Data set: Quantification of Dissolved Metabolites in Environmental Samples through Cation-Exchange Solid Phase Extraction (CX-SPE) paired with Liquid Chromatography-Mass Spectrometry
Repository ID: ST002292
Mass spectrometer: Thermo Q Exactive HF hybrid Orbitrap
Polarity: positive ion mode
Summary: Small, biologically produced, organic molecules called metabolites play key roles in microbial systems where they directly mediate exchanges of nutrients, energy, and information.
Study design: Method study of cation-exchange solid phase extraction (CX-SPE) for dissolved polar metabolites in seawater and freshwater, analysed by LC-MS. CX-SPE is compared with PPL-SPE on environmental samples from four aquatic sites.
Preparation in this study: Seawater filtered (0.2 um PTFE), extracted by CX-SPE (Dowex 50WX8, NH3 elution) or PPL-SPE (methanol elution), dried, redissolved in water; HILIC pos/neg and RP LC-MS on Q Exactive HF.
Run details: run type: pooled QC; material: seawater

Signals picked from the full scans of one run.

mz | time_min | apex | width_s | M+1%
140.959 | 5.96 | 2.1e4 | 42 | -
213.094 | 5.98 | 1.2e5 | 35 | -
343.296 | 5.98 | 6.4e4 | 266 | -
403.234 | 5.98 | 3.6e4 | 108 | -
126.086 | 5.98 | 3.1e4 | 274 | -
141.139 | 5.98 | 2.6e4 | 8 | -
680.995 | 5.98 | 2.5e4 | 19 | -
318.301 | 5.98 | 2.2e4 | 14 | -
209.013 | 5.98 | 2.1e4 | 8 | -
277.155 | 5.98 | 1.9e4 | 18 | -
105.034 | 5.98 | 1.9e4 | 12 | -
105.045 | 5.99 | 1.3e5 | 9 | -
163.056 | 5.99 | 5.8e4 | 16 | -
79.042 | 5.99 | 4.2e4 | 41 | -
141.509 | 5.99 | 3.9e4 | 23 | -
431.385 | 5.99 | 3.8e4 | 61 | -
100.087 | 5.99 | 3.5e4 | 37 | -
149.060 | 5.99 | 2.9e4 | 50 | -
244.264 | 5.99 | 2.8e4 | 12 | -
422.202 | 5.99 | 2.8e4 | 24 | -
102.067 | 5.99 | 2.3e4 | 19 | -
164.062 | 5.99 | 2.2e4 | 13 | -
163.087 | 5.99 | 2.2e4 | 15 | -
244.118 | 5.99 | 1.9e4 | 15 | -
82.946 | 5.99 | 1.8e4 | 6 | -
140.640 | 6.01 | 4.5e4 | 20 | -
201.131 | 6.01 | 3.0e4 | 25 | -
457.068 | 6.01 | 2.8e4 | 9 | -
140.107 | 6.01 | 2.7e4 | 40 | -
251.985 | 6.01 | 2.2e4 | 10 | -
224.092 | 6.01 | 2.2e4 | 19 | -
155.087 | 6.01 | 2.1e4 | 14 | -
78.035 | 6.03 | 3.4e4 | 21 | -
227.668 | 6.03 | 2.6e4 | 29 | -
235.075 | 6.03 | 1.9e4 | 9 | -
150.091 | 6.04 | 2.9e4 | 10 | -
93.034 | 6.06 | 3.3e4 | 134 | -
430.019 | 6.06 | 2.6e4 | 18 | -
96.077 | 6.06 | 2.6e4 | 19 | -
103.956 | 6.06 | 2.0e4 | 6 | -
107.071 | 6.07 | 3.5e4 | 133 | -
371.229 | 6.07 | 3.1e4 | 33 | -
416.215 | 6.07 | 2.4e4 | 40 | -
466.991 | 6.07 | 2.4e4 | 11 | -
261.160 | 6.07 | 2.3e4 | 28 | -
369.101 | 6.07 | 2.0e4 | 17 | -
335.159 | 6.07 | 1.9e4 | 18 | -
148.048 | 6.09 | 9.5e4 | 18 | -
445.383 | 6.09 | 6.2e4 | 16 | -
286.249 | 6.09 | 4.3e4 | 266 | -
127.064 | 6.09 | 4.1e4 | 19 | -
232.119 | 6.09 | 3.6e4 | 127 | -
399.972 | 6.09 | 2.9e4 | 39 | -
108.056 | 6.09 | 2.7e4 | 43 | -
234.185 | 6.09 | 2.5e4 | 47 | -
359.136 | 6.09 | 2.3e4 | 12 | -
397.398 | 6.09 | 2.3e4 | 21 | -
144.927 | 6.09 | 2.3e4 | 56 | -
467.147 | 6.09 | 2.3e4 | 8 | -
245.113 | 6.09 | 2.2e4 | 14 | -
217.107 | 6.09 | 1.9e4 | 13 | -
204.124 | 6.09 | 1.9e4 | 10 | -
371.327 | 6.09 | 1.8e4 | 9 | -
251.125 | 6.11 | 7.7e4 | 13 | -
354.337 | 6.11 | 4.0e4 | 11 | -
313.143 | 6.11 | 3.5e4 | 148 | -
411.261 | 6.11 | 3.5e4 | 60 | -
143.118 | 6.11 | 3.4e4 | 122 | -
109.040 | 6.11 | 3.0e4 | 22 | -
198.112 | 6.11 | 2.4e4 | 47 | -
286.202 | 6.11 | 1.7e4 | 10 | -
442.275 | 6.12 | 4.8e4 | 122 | -
302.305 | 6.12 | 4.0e4 | 329 | -
337.154 | 6.12 | 3.4e4 | 20 | -
268.155 | 6.12 | 2.7e4 | 94 | -
366.211 | 6.12 | 2.6e4 | 32 | -
210.185 | 6.12 | 2.4e4 | 34 | -
141.113 | 6.12 | 1.8e4 | 6 | -
105.045 | 6.14 | 1.4e5 | 7 | -
257.150 | 6.14 | 9.3e4 | 62 | -
331.202 | 6.14 | 3.5e4 | 122 | -
218.211 | 6.14 | 2.8e4 | 39 | -
112.062 | 6.14 | 2.2e4 | 28 | -
663.454 | 6.14 | 2.2e4 | 23 | -
352.047 | 6.15 | 3.2e4 | 19 | -
136.076 | 6.15 | 2.5e4 | 14 | -
246.134 | 6.15 | 2.3e4 | 42 | -
151.033 | 6.15 | 2.1e4 | 50 | -
94.053 | 6.15 | 1.7e4 | 10 | -
255.220 | 6.17 | 2.4e4 | 29 | -
148.112 | 6.17 | 2.1e4 | 7 | -
297.192 | 6.17 | 1.9e4 | 9 | -
82.053 | 6.17 | 1.6e4 | 7 | -
229.199 | 6.19 | 3.4e4 | 102 | -
158.118 | 6.19 | 3.1e4 | 59 | -
189.020 | 6.19 | 2.3e4 | 14 | -
141.139 | 6.19 | 2.0e4 | 30 | -
428.384 | 6.19 | 1.9e4 | 12 | -
506.039 | 6.19 | 1.9e4 | 23 | -
105.045 | 6.20 | 1.2e5 | 4 | -
